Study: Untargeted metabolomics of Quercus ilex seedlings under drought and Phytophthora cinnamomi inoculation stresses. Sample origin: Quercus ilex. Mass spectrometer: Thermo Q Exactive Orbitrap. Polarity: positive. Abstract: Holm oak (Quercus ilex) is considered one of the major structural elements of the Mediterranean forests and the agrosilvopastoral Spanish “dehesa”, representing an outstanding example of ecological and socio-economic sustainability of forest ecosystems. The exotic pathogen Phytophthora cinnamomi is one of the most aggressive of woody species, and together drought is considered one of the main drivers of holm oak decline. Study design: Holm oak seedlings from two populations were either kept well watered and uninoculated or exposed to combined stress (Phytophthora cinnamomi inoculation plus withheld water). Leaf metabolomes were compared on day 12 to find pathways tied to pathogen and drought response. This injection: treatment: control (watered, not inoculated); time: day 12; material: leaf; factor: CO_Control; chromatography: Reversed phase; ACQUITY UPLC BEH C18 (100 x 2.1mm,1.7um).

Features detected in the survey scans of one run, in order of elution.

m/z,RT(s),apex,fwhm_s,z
139.111,289,1.4e6,4,-
544.238,289,1.4e6,3,1
365.159,289,3.5e6,2,1
131.049,289,2.1e6,5,-
184.096,289,1.4e6,3,-
549.193,290,3.3e6,3,1
422.107,290,3.6e6,3,1
498.364,290,2.9e6,3,1
467.151,291,6.1e6,3,1
462.196,291,3.4e6,2,1
252.086,291,2.7e6,3,1
505.224,291,3.7e6,3,1
369.151,291,1.5e6,3,-
185.080,291,1.2e7,3,1
123.080,291,1.2e7,3,1
153.091,291,8.4e6,3,1
101.059,291,8.0e6,3,1
147.116,291,7.5e6,2,1
149.096,291,7.4e6,3,1
795.376,291,6.0e6,2,1
105.070,291,5.8e6,3,1
119.085,291,5.6e6,3,-
109.065,291,5.4e6,3,1
135.080,291,4.3e6,3,1
440.112,291,3.1e6,3,-
151.075,291,3.0e6,3,1
406.174,291,2.8e6,2,2
773.394,291,2.7e6,2,1
222.083,291,2.5e6,3,2
179.143,291,2.2e6,2,1
249.109,291,2.1e6,3,1
411.162,291,1.8e6,4,1
177.127,291,1.8e6,3,-
432.258,292,8.4e6,3,1
227.127,292,4.3e6,3,1
213.077,292,3.9e6,3,2
229.090,292,2.5e6,3,2
429.172,292,1.7e6,3,1
171.116,292,1.7e6,3,1
425.156,292,1.5e6,3,1
429.209,292,6.2e6,3,1
209.153,292,6.0e6,3,1
171.138,292,2.5e6,5,1
441.196,292,2.0e6,2,1
371.206,292,1.5e6,3,1
574.248,292,1.4e6,3,1
193.086,292,7.0e6,3,1
579.204,292,4.2e6,3,1
395.169,292,3.4e6,3,1
369.117,292,2.9e6,3,1
211.096,292,2.7e6,3,-
409.110,293,4.6e6,3,1
435.128,293,2.4e6,3,1
405.172,293,2.1e6,4,-
404.154,293,4.4e6,3,1
593.164,293,2.1e6,3,1
387.162,293,1.5e6,3,-
439.157,294,1.0e7,3,1
434.201,294,7.9e6,3,1
347.148,294,1.8e6,3,1
228.064,294,1.8e6,2,2
492.183,294,1.6e6,2,-
184.096,294,3.3e6,2,1
234.206,294,1.5e6,3,-
349.185,294,1.5e6,3,1
153.127,294,6.3e6,4,1
229.085,294,4.4e6,3,1
373.183,294,3.1e6,4,1
541.224,294,1.7e6,3,1
225.109,294,1.7e6,4,-
95.085,295,2.0e6,4,-
411.198,295,2.8e6,3,1
239.090,295,1.8e6,4,-
119.085,295,5.5e6,3,1
183.101,295,2.8e6,3,1
305.065,295,2.4e6,3,1
201.112,295,2.3e6,3,1
121.065,295,2.2e6,3,-
147.080,295,2.0e6,3,-
249.112,296,9.5e6,2,1
473.198,296,4.9e6,5,1
227.164,296,3.2e6,4,1
218.138,296,2.6e6,3,-
155.106,296,2.6e6,3,1
292.230,296,2.5e6,3,2
285.064,296,2.5e6,3,1
605.219,296,2.0e6,3,1
267.122,296,1.5e6,2,-
583.453,296,1.5e6,3,1
413.214,296,2.7e6,2,1
175.148,296,1.7e6,3,1
303.133,296,3.1e6,3,1
193.158,296,2.6e6,3,1
107.049,296,2.2e6,3,-
432.279,296,1.4e6,3,1
189.088,296,1.4e6,3,-
209.153,296,6.8e6,3,1
134.996,296,4.3e6,15,-
195.101,296,3.8e6,2,1
167.070,296,3.0e6,3,-
249.146,296,2.0e6,3,1
212.104,296,1.9e6,2,-
447.198,296,1.7e6,2,1
307.115,296,1.7e6,2,-
437.235,296,1.5e6,3,1
441.136,296,1.4e6,3,1
369.151,296,1.4e6,3,-
211.096,297,2.7e6,3,1
147.044,297,2.1e6,4,-
179.070,297,1.9e6,4,-
165.054,297,1.9e6,3,-
311.194,298,1.7e6,3,-
475.120,298,1.7e6,3,1
365.134,298,8.7e6,3,1
359.169,298,5.7e6,3,1
114.091,298,4.3e6,3,1
471.353,298,1.9e6,3,1
381.151,298,1.4e6,3,1
491.173,298,1.4e6,3,-
531.204,298,1.1e7,3,1
167.106,298,9.4e6,4,1
93.070,298,4.6e6,4,1
526.248,298,2.7e6,3,1
81.070,298,1.7e6,4,-
179.106,298,1.6e6,6,-
121.101,299,6.2e6,4,1
105.070,299,4.5e6,3,1
181.086,299,2.8e6,3,1
83.049,299,1.5e6,4,-
107.085,299,1.2e7,3,1
227.125,299,1.1e7,3,1
187.133,299,1.0e7,3,1
433.131,299,8.0e6,3,1
271.085,299,7.6e6,3,1
232.190,299,3.5e6,4,1
335.133,299,2.4e6,4,1
139.111,299,2.4e6,4,1
95.049,299,2.0e6,3,-
141.127,299,1.8e6,3,-
206.106,299,1.7e6,2,2
428.175,299,1.5e6,3,1
477.230,299,1.5e6,4,1
127.111,299,1.5e6,4,-
249.112,300,4.1e6,3,-
515.187,300,3.2e6,3,1
219.100,300,2.5e6,4,-
537.168,300,1.6e6,3,1
317.113,300,1.5e6,3,1
188.128,300,2.0e6,3,-
359.075,300,2.0e6,3,1
414.196,300,1.7e6,3,-
141.091,300,1.5e6,5,-
210.110,300,5.1e6,3,1
170.117,300,3.5e6,3,1
225.109,301,1.0e7,3,1
257.101,301,2.8e6,8,1
435.127,301,2.6e6,3,1
297.094,301,1.8e6,9,1
437.141,301,1.4e6,3,1
185.117,301,9.9e6,4,1
181.122,302,2.9e6,3,1
172.133,302,1.0e7,4,1
194.115,302,5.9e6,4,1
226.141,302,5.8e6,4,1
477.193,302,3.6e6,3,1
439.120,302,3.2e6,2,1
211.096,302,2.8e6,3,1
209.080,302,2.3e6,5,1
245.101,302,1.9e6,3,1
207.099,302,1.8e6,3,-
417.138,303,1.5e6,3,1
129.054,303,3.2e6,99,-
153.127,303,2.9e6,6,-
273.075,303,2.4e6,3,1
465.171,303,2.2e6,3,1
171.137,303,2.1e6,5,1
368.227,303,1.9e6,2,-
557.183,304,2.4e6,3,1
323.169,304,6.2e6,3,1
340.196,304,1.4e6,2,-
387.201,304,9.4e6,5,1
107.085,304,6.8e6,2,-
503.079,304,5.4e6,3,1
319.044,304,4.5e6,3,1
287.148,304,2.0e6,2,-
426.223,304,1.7e6,3,1
309.130,304,6.5e6,3,1
191.143,304,3.4e6,3,1
223.132,304,2.8e6,3,1
505.131,304,2.7e6,2,1
411.199,304,2.7e6,3,1
227.091,304,1.6e6,6,-
270.206,305,1.2e7,3,1
471.271,305,9.2e6,2,1
155.106,305,2.1e6,6,-
182.117,305,1.6e6,3,-
293.123,305,1.4e6,3,-
239.164,305,1.3e7,3,1
147.116,305,1.0e7,3,1
107.085,305,9.6e6,2,1
